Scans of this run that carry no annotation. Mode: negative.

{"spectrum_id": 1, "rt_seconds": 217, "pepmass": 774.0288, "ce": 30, "peaks": [[774.475,100]]}

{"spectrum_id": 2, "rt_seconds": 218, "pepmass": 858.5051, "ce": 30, "peaks": [[61.988,13],[776.491,90],[798.458,39],[798.492,100],[798.543,6]]}

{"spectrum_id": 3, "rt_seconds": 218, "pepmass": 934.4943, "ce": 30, "peaks": [[814.470,5],[817.437,14],[861.443,7],[874.479,100],[874.510,5]]}

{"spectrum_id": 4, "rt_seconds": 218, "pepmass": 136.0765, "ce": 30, "peaks": [[106.037,100]]}

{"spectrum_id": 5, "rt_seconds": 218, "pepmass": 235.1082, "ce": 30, "peaks": [[61.991,100]]}

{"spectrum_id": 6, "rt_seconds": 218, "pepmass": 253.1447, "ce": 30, "peaks": [[61.991,100],[174.940,23]]}

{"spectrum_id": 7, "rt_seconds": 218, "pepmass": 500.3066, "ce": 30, "peaks": [[186.131,10],[456.288,100],[470.297,32]]}

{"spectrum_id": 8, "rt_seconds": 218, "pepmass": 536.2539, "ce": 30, "peaks": [[421.267,100],[492.255,36]]}

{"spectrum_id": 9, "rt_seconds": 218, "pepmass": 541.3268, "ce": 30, "peaks": [[467.317,33],[467.341,100],[541.331,54]]}

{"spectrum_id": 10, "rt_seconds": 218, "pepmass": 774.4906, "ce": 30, "peaks": [[59.015,1],[690.260,4],[774.491,100]]}

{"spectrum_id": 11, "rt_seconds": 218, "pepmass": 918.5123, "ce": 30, "peaks": [[798.470,20],[798.487,40],[858.477,95],[858.507,100]]}

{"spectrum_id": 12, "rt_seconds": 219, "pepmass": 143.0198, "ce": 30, "peaks": [[43.024,34],[59.017,100]]}

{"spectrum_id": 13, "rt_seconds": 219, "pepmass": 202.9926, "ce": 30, "peaks": [[44.997,4],[59.014,100]]}

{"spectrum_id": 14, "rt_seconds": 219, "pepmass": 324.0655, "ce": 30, "peaks": [[57.977,19],[112.011,16],[113.019,8],[113.030,4],[136.041,45],[137.054,5],[139.034,100],[151.019,19],[152.031,14],[205.031,17],[217.032,11],[220.055,69],[232.050,41],[235.040,12],[296.063,7]]}

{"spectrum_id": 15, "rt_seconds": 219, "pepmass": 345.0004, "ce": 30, "peaks": [[59.015,49],[143.015,39],[158.998,18],[159.010,18],[159.033,35],[187.006,32],[201.020,80],[201.038,20],[202.988,100],[203.024,90]]}

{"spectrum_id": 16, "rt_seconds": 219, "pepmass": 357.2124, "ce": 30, "peaks": [[130.085,65],[140.073,49],[254.188,66],[256.975,100]]}

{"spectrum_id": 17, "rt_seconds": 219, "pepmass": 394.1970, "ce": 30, "peaks": [[59.015,24],[140.074,9],[180.063,100],[186.127,32],[249.153,12],[249.166,12],[306.181,69],[350.165,44],[350.185,29]]}

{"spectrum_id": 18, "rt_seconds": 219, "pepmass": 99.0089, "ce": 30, "peaks": [[41.006,100]]}

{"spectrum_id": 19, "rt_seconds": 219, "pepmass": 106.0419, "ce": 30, "peaks": [[44.999,100]]}

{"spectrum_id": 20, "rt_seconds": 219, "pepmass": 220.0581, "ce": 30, "peaks": [[41.997,11],[59.015,100],[61.987,55],[61.992,20]]}

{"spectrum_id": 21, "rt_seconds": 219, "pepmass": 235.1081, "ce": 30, "peaks": [[87.055,100]]}

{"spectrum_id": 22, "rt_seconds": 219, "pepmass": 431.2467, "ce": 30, "peaks": [[59.015,15],[73.042,8],[217.138,28],[248.012,38],[357.222,100],[401.233,39]]}

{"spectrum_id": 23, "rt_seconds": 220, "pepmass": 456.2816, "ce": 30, "peaks": [[456.284,100]]}

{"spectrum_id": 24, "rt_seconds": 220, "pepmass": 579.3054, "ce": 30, "peaks": [[500.936,45],[535.270,12],[549.304,100]]}

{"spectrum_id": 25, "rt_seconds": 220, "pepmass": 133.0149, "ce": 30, "peaks": [[59.015,100]]}

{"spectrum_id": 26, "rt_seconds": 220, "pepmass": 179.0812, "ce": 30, "peaks": [[59.013,100],[108.042,43],[147.037,66]]}

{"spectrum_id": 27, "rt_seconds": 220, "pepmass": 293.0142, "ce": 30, "peaks": [[42.997,11],[43.006,11],[71.014,3],[112.986,15],[120.978,47],[138.986,51],[230.956,5],[230.994,100]]}

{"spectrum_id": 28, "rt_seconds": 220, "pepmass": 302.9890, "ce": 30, "peaks": [[59.013,64],[129.019,24],[141.002,69],[159.017,100],[161.014,22],[201.018,36]]}

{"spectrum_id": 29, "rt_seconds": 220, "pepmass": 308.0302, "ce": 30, "peaks": [[204.021,100]]}

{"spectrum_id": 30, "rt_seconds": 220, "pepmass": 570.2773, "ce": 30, "peaks": [[483.246,55],[483.267,27],[527.318,100]]}

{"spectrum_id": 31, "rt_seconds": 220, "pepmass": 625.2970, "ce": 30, "peaks": [[581.273,68],[625.298,100]]}

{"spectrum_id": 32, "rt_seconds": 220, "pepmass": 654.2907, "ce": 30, "peaks": [[280.006,20],[538.229,3],[594.268,100]]}

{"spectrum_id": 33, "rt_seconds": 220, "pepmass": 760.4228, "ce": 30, "peaks": [[760.394,46],[760.423,100]]}

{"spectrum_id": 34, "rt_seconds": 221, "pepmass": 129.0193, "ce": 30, "peaks": [[42.001,100]]}

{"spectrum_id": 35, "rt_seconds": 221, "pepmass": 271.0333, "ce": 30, "peaks": [[61.988,100]]}

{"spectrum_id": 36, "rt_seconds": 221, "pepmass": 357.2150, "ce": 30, "peaks": [[129.102,59],[130.087,42],[256.984,100]]}

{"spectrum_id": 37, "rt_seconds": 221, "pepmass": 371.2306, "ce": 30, "peaks": [[59.014,25],[127.048,25],[129.100,13],[130.087,25],[157.136,42],[199.179,31],[225.160,17],[327.250,100],[371.228,64]]}

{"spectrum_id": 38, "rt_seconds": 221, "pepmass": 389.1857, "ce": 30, "peaks": [[59.016,77],[258.155,100]]}

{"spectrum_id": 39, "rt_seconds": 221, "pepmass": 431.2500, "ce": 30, "peaks": [[59.015,5],[130.089,14],[261.121,48],[357.219,100],[387.227,17],[401.226,25],[401.239,25]]}

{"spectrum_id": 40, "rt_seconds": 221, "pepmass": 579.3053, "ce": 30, "peaks": [[516.318,6],[519.291,35],[527.316,27],[549.299,100],[561.298,25]]}

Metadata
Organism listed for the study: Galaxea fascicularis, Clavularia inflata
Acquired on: ABI Sciex 6600 TripleTOF
Preparation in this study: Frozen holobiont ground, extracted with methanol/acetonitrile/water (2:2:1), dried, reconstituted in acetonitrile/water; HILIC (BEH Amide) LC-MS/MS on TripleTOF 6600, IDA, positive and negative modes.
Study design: Two symbiotic corals, the stony coral Galaxea fascicularis and the soft coral Clavularia inflata, were exposed to acute heat stress (33 °C for 72 h) or kept at 27 °C. Whole holobiont metabolomes were compared to identify lineage-specific thermal responses.
Treatment: control (27 °C)
Time: 72 h
Method: HILIC, negative mode
Material: whole coral holobiont
Project: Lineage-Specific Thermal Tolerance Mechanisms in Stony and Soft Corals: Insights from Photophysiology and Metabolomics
